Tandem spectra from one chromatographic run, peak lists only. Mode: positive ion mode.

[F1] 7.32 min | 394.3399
394.3405 100
134.0711 14
322.2433 5
392.3185 4
323.2546 4
392.2273 2
109.0731 2
335.1718 1
135.0767 1
290.2336 1

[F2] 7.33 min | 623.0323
623.0324 100
540.0040 93
477.9862 38
558.0153 32
393.9638 19
475.9909 19
455.9825 17
415.9675 13
413.9712 13
541.0047 11
331.9454 10
351.9522 10
457.9781 7
289.9312 6

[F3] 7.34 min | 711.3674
463.2602 100
563.3398 75
711.3668 73
426.2025 50
494.2679 46
427.2080 39
564.3435 32
464.2639 26
202.9958 20
495.2701 20
327.1294 11
428.2100 10
565.3425 9
430.2802 8

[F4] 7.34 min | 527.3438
527.3439 100
415.2144 4
456.2560 3
488.2499 3
525.4464 2
455.2496 2
190.8817 2
457.2596 1
525.3864 1
123.0168 1
209.0641 1
267.0836 1
416.2101 1
524.3556 1

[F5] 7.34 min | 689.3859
116.0262 100
148.0017 41
686.4416 33
179.9774 33
183.0272 26
100.0459 24
223.0624 18
441.2798 18
135.0916 14
117.0289 13
175.9989 12
250.0535 11
559.4607 11
190.8841 11

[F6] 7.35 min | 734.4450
116.0255 100
179.9776 51
148.0021 42
223.0622 38
175.9990 19
87.9913 17
441.2783 17
183.0302 17
249.0952 14
100.0466 12
732.7303 11
732.6777 10
731.7277 9
224.0672 8

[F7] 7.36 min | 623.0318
623.0325 100
540.0043 94
477.9861 38
558.0151 33
475.9893 22
393.9638 21
455.9839 21
415.9665 15
413.9712 14
541.0059 12
331.9445 12
351.9509 8
289.9313 7
457.9805 6

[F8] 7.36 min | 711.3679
463.2605 100
563.3382 83
711.3678 81
426.2016 58
427.2077 56
494.2669 55
464.2629 39
564.3438 36
495.2719 25
202.9964 20
327.1278 14
428.2051 12
565.3392 11
562.3296 10

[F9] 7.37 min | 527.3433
527.3430 100
525.4460 5
456.2593 4
415.2118 3
488.2455 2
190.8822 2
270.2289 2
137.0325 1
267.0802 1
209.0614 1
524.3959 1
416.2135 1
489.2549 1
193.0652 1

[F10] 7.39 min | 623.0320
623.0314 100
540.0048 90
477.9868 34
558.0159 33
393.9652 25
475.9897 20
455.9844 19
413.9711 13
331.9441 13
415.9677 13
541.0057 12
289.9329 8
351.9525 7
457.9813 6

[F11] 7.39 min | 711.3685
711.3693 100
563.3398 91
463.2598 90
494.2674 75
426.2023 71
427.2093 61
464.2633 41
202.9956 41
564.3411 35
495.2689 28
428.2113 21
440.2152 17
327.1296 15
465.2582 12

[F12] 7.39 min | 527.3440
527.3432 100
525.4473 5
456.2525 4
415.2168 3
190.8837 2
455.2485 2
416.2196 1
524.3561 1
488.2479 1
525.3376 1
524.4294 1
489.2501 1
205.1054 1
223.0787 1

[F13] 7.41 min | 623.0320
623.0319 100
540.0041 91
477.9864 37
558.0159 29
393.9643 20
475.9898 20
455.9838 17
413.9701 13
331.9446 12
415.9667 12
351.9512 11
541.0066 9
289.9312 7
457.9799 5

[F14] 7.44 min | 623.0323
623.0325 100
540.0040 92
477.9854 40
558.0153 34
475.9895 24
393.9645 20
455.9842 19
413.9707 14
415.9648 13
541.0070 11
331.9447 11
351.9508 8
289.9308 7
457.9802 6

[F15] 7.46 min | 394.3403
394.3403 100
134.0716 12
340.3463 4
130.1346 4
323.2487 4
322.2455 3
392.3241 3
392.2786 2
324.2554 2
335.1764 2
277.1338 1
337.1478 1
123.0144 1
333.1936 1

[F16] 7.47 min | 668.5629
668.5627 100
650.5514 45
651.5540 25
283.2502 10
173.0390 10
311.2840 10
191.0505 7
380.2512 7
96.0518 6
342.1975 6
652.5575 6
398.2636 5
594.4874 4
86.0659 4

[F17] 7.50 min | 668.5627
668.5627 100
650.5511 53
651.5544 25
173.0395 9
191.0514 9
283.2518 9
380.2518 7
342.1970 6
652.5568 6
311.2827 5
241.1055 5
398.2628 5
594.4877 4
86.0651 3

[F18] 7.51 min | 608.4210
608.4191 100
255.2182 11
283.2482 11
605.3941 3
197.9839 3
271.1016 3
605.4565 3
197.0599 2
606.4452 2
311.2847 2
605.6018 2
605.3364 2
606.4065 2
606.5878 2

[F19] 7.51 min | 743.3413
595.3124 100
562.3303 93
563.3365 35
596.3149 25
741.5014 17
526.2349 17
458.1714 13
495.2334 12
564.3364 12
597.3162 12
740.7333 12
426.2041 11
527.2425 9
743.3311 9

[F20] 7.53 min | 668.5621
668.5627 100
650.5516 50
651.5552 25
191.0520 11
311.2839 9
173.0396 9
283.2511 8
380.2506 7
96.0513 5
342.1962 5
398.2637 4
652.5584 4
594.4863 4
443.3487 3

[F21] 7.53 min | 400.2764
400.2771 100
397.4164 18
398.2714 7
398.4202 5
341.3542 3
130.1327 2
197.0567 2
255.1069 1
131.1399 1
396.4162 1
267.1000 1
209.0584 1
179.0464 1
206.0943 1

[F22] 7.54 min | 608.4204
608.4202 100
283.2525 14
255.2150 8
606.5577 3
605.4843 2
605.4073 2
606.4881 2
295.0971 2
605.5635 2
291.1842 2
606.4055 2
503.2376 2
116.0264 2
307.1330 2

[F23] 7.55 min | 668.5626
668.5621 100
650.5519 48
651.5541 21
283.2519 10
191.0518 9
311.2845 8
380.2508 8
173.0386 8
96.0511 5
652.5561 5
398.2622 5
594.4896 4
229.1076 3
131.0244 3

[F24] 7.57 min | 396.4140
394.3414 100
396.4137 57
134.0707 15
340.3481 7
130.1339 4
394.2476 4
323.2484 3
284.2831 3
341.3564 3
322.2396 2
251.1102 2
65.9510 1
394.2914 1
144.1135 1

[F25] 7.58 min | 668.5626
668.5617 100
650.5513 43
651.5541 24
191.0512 12
173.0398 11
311.2835 10
380.2526 9
283.2530 8
96.0508 5
652.5583 5
398.2623 5
342.1987 5
241.1067 5
594.4846 4

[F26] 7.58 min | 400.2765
400.2760 100
397.4170 13
398.2779 7
341.3484 2
398.4226 2
206.0961 2
130.1350 1
189.0344 1
197.0606 1
363.2422 1
123.0167 1
209.0582 1
181.0624 1

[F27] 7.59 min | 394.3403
394.3398 100
134.0719 12
340.3480 9
130.1350 9
392.2314 5
322.2450 3
392.3256 3
284.2803 3
323.2513 3
223.0766 2
335.1716 2
335.1403 2
135.0756 1
237.0951 1

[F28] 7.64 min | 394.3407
394.3412 100
134.0716 14
392.3218 5
322.2443 4
392.2345 3
167.9737 3
335.1722 3
323.2498 2
123.0156 1
113.0314 1
293.1588 1
279.1477 1
277.1376 1
335.1468 1

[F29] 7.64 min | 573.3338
312.1671 100
571.4561 27
313.1688 17
179.9781 6
535.2695 5
570.5972 5
200.0338 5
116.0259 4
314.1682 3
322.2451 3
150.0184 3
294.2093 3
424.2952 3
571.6018 2

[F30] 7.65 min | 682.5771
682.5781 100
650.5532 53
651.5540 30
173.0384 14
191.0529 13
380.2527 13
311.2868 7
594.4872 6
652.5656 6
444.3482 6
187.0896 5
394.3428 4
193.0655 4
297.2679 4

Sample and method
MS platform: impact HD
Study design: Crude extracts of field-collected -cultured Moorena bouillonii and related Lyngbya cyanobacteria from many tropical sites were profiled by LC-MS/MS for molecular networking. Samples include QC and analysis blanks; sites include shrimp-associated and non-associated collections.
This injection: run type: pooled QC
Dataset: Moorena bouillonii extracts
MassIVE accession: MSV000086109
